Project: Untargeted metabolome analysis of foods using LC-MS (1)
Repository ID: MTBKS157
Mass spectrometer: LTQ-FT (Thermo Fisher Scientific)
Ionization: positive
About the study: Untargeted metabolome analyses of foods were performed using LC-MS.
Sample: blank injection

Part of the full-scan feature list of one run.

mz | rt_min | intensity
266.233 | 101.11 | 3.3e3
483.721 | 101.14 | 5.9e3
845.074 | 101.14 | 4.8e3
518.088 | 101.14 | 4.7e3
571.461 | 101.14 | 4.4e3
738.573 | 101.14 | 3.3e3
440.304 | 101.17 | 5.2e3
562.510 | 101.17 | 3.6e3
451.069 | 101.17 | 2.9e3
271.188 | 101.20 | 6.2e3
460.380 | 101.20 | 3.6e3
328.275 | 101.22 | 4.3e3
667.515 | 101.22 | 3.2e3
369.224 | 101.22 | 3.0e3
1104.892 | 101.25 | 5.1e3
540.447 | 101.25 | 4.3e3
460.390 | 101.25 | 4.3e3
717.534 | 101.25 | 3.9e3
424.973 | 101.28 | 5.9e3
716.437 | 101.28 | 4.1e3
502.237 | 101.28 | 4.0e3
253.086 | 101.28 | 3.8e3
612.181 | 101.28 | 3.8e3
376.288 | 101.28 | 2.9e3
267.268 | 101.31 | 5.4e3
410.239 | 101.31 | 4.9e3
436.273 | 101.31 | 4.8e3
266.233 | 101.31 | 4.7e3
445.291 | 101.33 | 3.0e3
283.263 | 101.36 | 6.2e3
479.315 | 101.36 | 4.2e3
496.421 | 101.36 | 3.9e3
445.254 | 101.39 | 3.4e3
531.387 | 101.39 | 3.0e3
359.261 | 101.39 | 3.0e3
372.329 | 101.39 | 2.9e3
431.275 | 101.41 | 3.9e3
1381.108 | 101.44 | 6.5e3
440.304 | 101.44 | 5.6e3
794.206 | 101.44 | 4.0e3
396.259 | 101.44 | 3.8e3
378.285 | 101.44 | 3.4e3
564.718 | 101.44 | 2.9e3
341.251 | 101.47 | 4.1e3
727.144 | 101.49 | 5.2e3
685.526 | 101.49 | 5.1e3
716.437 | 101.49 | 4.4e3
483.409 | 101.49 | 3.3e3
461.304 | 101.52 | 4.3e3
487.361 | 101.52 | 3.8e3
795.209 | 101.52 | 3.1e3
953.846 | 101.52 | 3.0e3
267.268 | 101.55 | 6.6e3
281.247 | 101.55 | 4.1e3
1040.634 | 101.55 | 3.4e3
672.410 | 101.55 | 3.1e3
438.379 | 101.57 | 6.7e3
496.421 | 101.57 | 5.7e3
427.291 | 101.57 | 4.6e3
540.448 | 101.57 | 4.6e3
443.334 | 101.57 | 3.4e3
738.574 | 101.57 | 3.0e3
444.299 | 101.57 | 3.0e3
839.158 | 101.60 | 6.1e3
920.773 | 101.60 | 5.6e3
1348.910 | 101.60 | 5.1e3
1104.919 | 101.60 | 4.9e3
502.252 | 101.60 | 4.6e3
766.531 | 101.60 | 3.8e3
472.294 | 101.60 | 3.1e3
460.399 | 101.63 | 5.2e3
516.228 | 101.63 | 3.6e3
954.576 | 101.63 | 3.0e3
424.983 | 101.66 | 6.4e3
394.628 | 101.66 | 5.6e3
686.542 | 101.66 | 5.3e3
520.211 | 101.66 | 4.4e3
613.874 | 101.66 | 3.4e3
1112.198 | 101.66 | 3.3e3
368.320 | 101.66 | 3.0e3
641.572 | 101.68 | 6.4e3
482.099 | 101.68 | 5.1e3
399.285 | 101.68 | 3.5e3
392.228 | 101.68 | 3.2e3
427.292 | 101.68 | 3.0e3
267.268 | 101.71 | 6.8e3
417.296 | 101.71 | 4.3e3
452.395 | 101.71 | 3.2e3
618.421 | 101.71 | 3.2e3
431.275 | 101.74 | 4.9e3
493.294 | 101.74 | 3.6e3
394.353 | 101.74 | 3.2e3
489.333 | 101.76 | 3.9e3
479.315 | 101.76 | 3.6e3
283.263 | 101.79 | 6.7e3
436.306 | 101.79 | 4.3e3
297.242 | 101.82 | 6.5e3
378.249 | 101.82 | 5.8e3
343.266 | 101.82 | 4.4e3
592.549 | 101.82 | 3.7e3
413.233 | 101.85 | 5.3e3
642.516 | 101.87 | 5.3e3
1343.870 | 101.87 | 5.1e3
424.970 | 101.87 | 4.6e3
460.383 | 101.87 | 4.2e3
953.846 | 101.90 | 4.3e3
745.153 | 101.90 | 3.0e3
671.547 | 101.93 | 5.8e3
614.484 | 101.96 | 4.5e3
424.957 | 101.96 | 4.5e3
460.370 | 101.96 | 3.4e3
613.803 | 101.96 | 3.4e3
394.603 | 101.99 | 4.7e3
590.390 | 101.99 | 4.4e3
761.467 | 101.99 | 3.2e3
477.213 | 101.99 | 2.9e3
738.575 | 102.01 | 4.3e3
654.540 | 102.01 | 4.2e3
454.247 | 102.01 | 3.9e3
341.251 | 102.01 | 3.9e3
965.823 | 102.04 | 6.5e3
717.534 | 102.04 | 3.9e3
502.221 | 102.04 | 3.8e3
328.275 | 102.04 | 3.3e3
198.185 | 102.07 | 6.4e3
394.609 | 102.07 | 6.3e3
1264.130 | 102.07 | 3.1e3
480.489 | 102.10 | 5.1e3
198.184 | 102.10 | 3.9e3
378.285 | 102.10 | 3.6e3
368.302 | 102.10 | 3.4e3
283.263 | 102.13 | 5.4e3
392.264 | 102.13 | 5.3e3
378.249 | 102.13 | 5.1e3
450.504 | 102.13 | 4.4e3
706.584 | 102.13 | 4.1e3
598.490 | 102.13 | 3.8e3
776.474 | 102.13 | 3.5e3
672.411 | 102.13 | 3.3e3
740.286 | 102.13 | 3.2e3
716.436 | 102.15 | 3.8e3
832.637 | 102.15 | 3.3e3
472.258 | 102.18 | 4.3e3
448.257 | 102.18 | 3.6e3
1013.863 | 102.18 | 3.4e3
280.248 | 102.18 | 3.1e3
639.537 | 102.18 | 2.9e3
584.474 | 102.21 | 2.9e3
954.864 | 102.23 | 4.4e3
618.422 | 102.23 | 3.7e3
448.537 | 102.23 | 3.4e3
517.342 | 102.23 | 3.2e3
604.406 | 102.26 | 5.7e3
937.864 | 102.26 | 5.1e3
575.105 | 102.26 | 4.7e3
440.304 | 102.26 | 4.5e3
410.239 | 102.26 | 3.8e3
266.233 | 102.26 | 3.2e3
449.378 | 102.26 | 2.9e3
249.206 | 102.28 | 6.3e3
920.735 | 102.28 | 5.8e3
460.382 | 102.28 | 5.0e3
1104.871 | 102.28 | 5.0e3
480.168 | 102.28 | 4.3e3
752.555 | 102.28 | 4.0e3
847.064 | 102.31 | 6.3e3
502.231 | 102.31 | 5.3e3
523.133 | 102.31 | 4.6e3
751.769 | 102.31 | 4.2e3
417.296 | 102.31 | 4.1e3
368.306 | 102.31 | 3.9e3
744.583 | 102.31 | 3.8e3
749.419 | 102.31 | 3.3e3
450.786 | 102.31 | 3.1e3
750.984 | 102.31 | 2.9e3
846.068 | 102.34 | 6.4e3
559.447 | 102.34 | 4.2e3
840.138 | 102.34 | 3.7e3
378.249 | 102.34 | 3.6e3
520.337 | 102.34 | 3.5e3
611.601 | 102.34 | 3.1e3
480.810 | 102.34 | 3.1e3
422.294 | 102.37 | 6.4e3
424.973 | 102.37 | 5.7e3
519.585 | 102.37 | 3.9e3
609.528 | 102.39 | 3.4e3
297.242 | 102.42 | 5.9e3
953.862 | 102.42 | 5.3e3
502.246 | 102.42 | 4.7e3
788.611 | 102.42 | 4.5e3
1104.898 | 102.42 | 4.2e3
253.086 | 102.42 | 3.3e3
808.224 | 102.48 | 6.6e3
394.617 | 102.51 | 6.1e3
745.156 | 102.51 | 4.8e3
938.867 | 102.51 | 3.4e3
424.958 | 102.54 | 5.2e3
460.369 | 102.54 | 3.6e3
392.264 | 102.57 | 5.3e3
704.191 | 102.57 | 3.9e3
461.305 | 102.57 | 3.6e3
678.256 | 102.59 | 6.0e3
595.549 | 102.59 | 3.8e3
424.968 | 102.62 | 5.5e3
394.602 | 102.62 | 5.0e3
744.585 | 102.62 | 4.9e3
719.207 | 102.62 | 3.8e3
554.463 | 102.65 | 4.2e3
481.776 | 102.65 | 3.6e3
1286.172 | 102.65 | 3.3e3
669.155 | 102.65 | 3.0e3
552.464 | 102.68 | 6.6e3
396.259 | 102.68 | 3.5e3
1250.151 | 102.68 | 3.0e3
479.315 | 102.71 | 4.2e3
397.379 | 102.71 | 3.6e3
626.197 | 102.71 | 3.3e3
249.206 | 102.73 | 4.7e3
374.303 | 102.73 | 4.0e3
671.547 | 102.73 | 3.8e3
706.584 | 102.73 | 3.0e3
424.991 | 102.76 | 6.0e3
280.248 | 102.76 | 3.0e3
552.486 | 102.79 | 6.4e3
716.438 | 102.79 | 3.4e3
1287.173 | 102.79 | 3.1e3
460.392 | 102.82 | 5.4e3
391.285 | 102.82 | 4.9e3
297.242 | 102.82 | 3.8e3
283.263 | 102.82 | 3.5e3
408.271 | 102.82 | 2.9e3
440.304 | 102.85 | 4.0e3
424.984 | 102.85 | 3.6e3
717.441 | 102.85 | 3.0e3
781.429 | 102.91 | 3.0e3
478.313 | 102.91 | 2.9e3
669.157 | 102.94 | 3.1e3
552.450 | 102.97 | 6.4e3
424.962 | 102.97 | 5.3e3
394.609 | 102.97 | 5.3e3
868.226 | 102.97 | 3.4e3
869.226 | 102.97 | 3.4e3
413.233 | 102.97 | 3.3e3
327.271 | 103.00 | 6.4e3
820.501 | 103.00 | 3.2e3
613.181 | 103.00 | 3.2e3
625.200 | 103.02 | 4.9e3
700.558 | 103.02 | 4.6e3
249.206 | 103.02 | 3.7e3
394.617 | 103.05 | 5.9e3
378.285 | 103.05 | 5.3e3
360.275 | 103.05 | 4.4e3
502.235 | 103.08 | 4.6e3
1104.881 | 103.08 | 4.3e3
653.537 | 103.08 | 3.5e3
564.882 | 103.08 | 3.1e3
760.464 | 103.11 | 4.7e3
482.423 | 103.11 | 3.2e3
424.965 | 103.14 | 5.4e3
394.612 | 103.14 | 5.1e3
920.741 | 103.14 | 4.6e3
460.381 | 103.14 | 4.4e3
502.228 | 103.14 | 3.5e3
409.201 | 103.17 | 3.0e3
864.528 | 103.22 | 4.0e3
1112.020 | 103.22 | 3.4e3
744.584 | 103.22 | 3.1e3
460.376 | 103.25 | 4.0e3
690.542 | 103.28 | 4.7e3
406.244 | 103.28 | 4.1e3
598.489 | 103.31 | 3.1e3
654.576 | 103.37 | 5.8e3
1112.041 | 103.37 | 2.9e3
1381.101 | 103.40 | 6.5e3
424.975 | 103.40 | 6.0e3
394.623 | 103.40 | 5.4e3
460.389 | 103.40 | 4.5e3
502.242 | 103.40 | 4.2e3
394.631 | 103.46 | 5.3e3
424.986 | 103.46 | 5.2e3
280.248 | 103.46 | 5.0e3
460.400 | 103.46 | 4.2e3
728.604 | 103.51 | 3.9e3
552.485 | 103.54 | 6.4e3
424.993 | 103.54 | 5.8e3
410.275 | 103.54 | 3.8e3
646.453 | 103.54 | 3.0e3
1104.899 | 103.56 | 4.0e3
656.531 | 103.56 | 3.9e3
632.438 | 103.56 | 2.9e3
424.977 | 103.59 | 5.1e3
700.559 | 103.59 | 3.1e3
460.375 | 103.61 | 3.3e3
266.233 | 103.61 | 3.0e3
392.264 | 103.64 | 6.1e3
391.284 | 103.64 | 3.2e3
502.231 | 103.67 | 4.3e3
920.736 | 103.67 | 4.1e3
1104.874 | 103.67 | 3.7e3
394.609 | 103.70 | 4.8e3
716.438 | 103.70 | 4.0e3
920.759 | 103.75 | 4.6e3
1381.107 | 103.81 | 5.6e3
502.244 | 103.81 | 3.8e3
249.206 | 103.81 | 3.2e3
498.291 | 103.81 | 3.2e3
552.476 | 103.84 | 6.0e3
394.628 | 103.84 | 5.4e3
424.985 | 103.84 | 5.0e3
440.304 | 103.84 | 4.6e3
460.398 | 103.84 | 3.7e3
502.253 | 103.84 | 3.6e3
431.244 | 103.84 | 3.6e3
802.625 | 103.84 | 2.9e3
422.239 | 103.84 | 2.9e3
776.474 | 103.84 | 2.9e3
804.605 | 103.89 | 3.3e3
510.416 | 103.89 | 3.1e3
920.793 | 103.92 | 4.3e3
468.263 | 103.95 | 3.1e3
391.284 | 103.95 | 3.0e3
280.248 | 103.97 | 4.4e3
460.381 | 104.00 | 4.4e3
760.464 | 104.00 | 4.4e3
760.578 | 104.03 | 4.0e3
554.318 | 104.03 | 3.4e3
690.545 | 104.06 | 5.6e3
613.822 | 104.06 | 5.4e3
280.248 | 104.09 | 3.9e3
424.254 | 104.12 | 5.4e3
765.419 | 104.12 | 3.1e3
641.573 | 104.12 | 3.0e3
564.882 | 104.14 | 4.2e3
882.244 | 104.14 | 3.9e3
249.206 | 104.14 | 3.2e3
552.445 | 104.17 | 5.3e3
716.553 | 104.17 | 4.0e3
460.374 | 104.17 | 3.4e3
542.318 | 104.17 | 2.9e3
410.275 | 104.20 | 3.4e3
460.401 | 104.20 | 3.2e3
672.524 | 104.23 | 4.4e3
760.464 | 104.26 | 4.5e3
436.273 | 104.26 | 4.2e3
552.461 | 104.29 | 5.6e3
394.619 | 104.29 | 4.5e3
1072.311 | 104.29 | 4.2e3
460.386 | 104.29 | 4.1e3
672.527 | 104.29 | 4.0e3
502.238 | 104.29 | 3.7e3
558.313 | 104.29 | 2.9e3
502.251 | 104.31 | 3.6e3
1381.123 | 104.34 | 5.6e3
413.233 | 104.34 | 3.1e3
424.976 | 104.37 | 4.1e3
642.515 | 104.37 | 3.2e3
628.500 | 104.40 | 4.7e3
758.600 | 104.40 | 3.0e3
394.622 | 104.43 | 5.0e3
654.576 | 104.43 | 4.3e3
498.291 | 104.43 | 4.2e3
256.263 | 104.43 | 4.1e3
552.472 | 104.46 | 6.6e3
424.980 | 104.46 | 5.5e3
394.628 | 104.46 | 4.9e3
460.397 | 104.46 | 4.4e3
280.248 | 104.46 | 4.0e3
792.229 | 104.46 | 2.9e3
440.304 | 104.48 | 3.7e3
1104.914 | 104.51 | 4.1e3
716.438 | 104.51 | 3.8e3
584.474 | 104.54 | 5.0e3
424.984 | 104.54 | 4.7e3
440.267 | 104.54 | 3.2e3
892.544 | 104.57 | 3.7e3
297.290 | 104.57 | 3.6e3
410.275 | 104.57 | 3.6e3
438.270 | 104.57 | 3.0e3
540.448 | 104.60 | 5.5e3
406.244 | 104.63 | 4.1e3
920.776 | 104.63 | 4.0e3
524.307 | 104.66 | 3.6e3
554.463 | 104.66 | 3.1e3
1073.311 | 104.69 | 4.6e3
942.247 | 104.69 | 3.6e3
249.206 | 104.69 | 3.4e3
392.264 | 104.75 | 5.8e3
502.243 | 104.75 | 4.5e3
460.390 | 104.75 | 4.3e3
266.233 | 104.75 | 3.5e3
1111.957 | 104.75 | 2.9e3
394.629 | 104.78 | 5.2e3
424.254 | 104.78 | 3.9e3
794.334 | 104.80 | 4.6e3
280.248 | 104.80 | 4.2e3
1089.323 | 104.80 | 3.1e3
882.244 | 104.83 | 5.7e3
1086.326 | 104.83 | 5.5e3
644.593 | 104.83 | 3.7e3
805.495 | 104.83 | 3.3e3
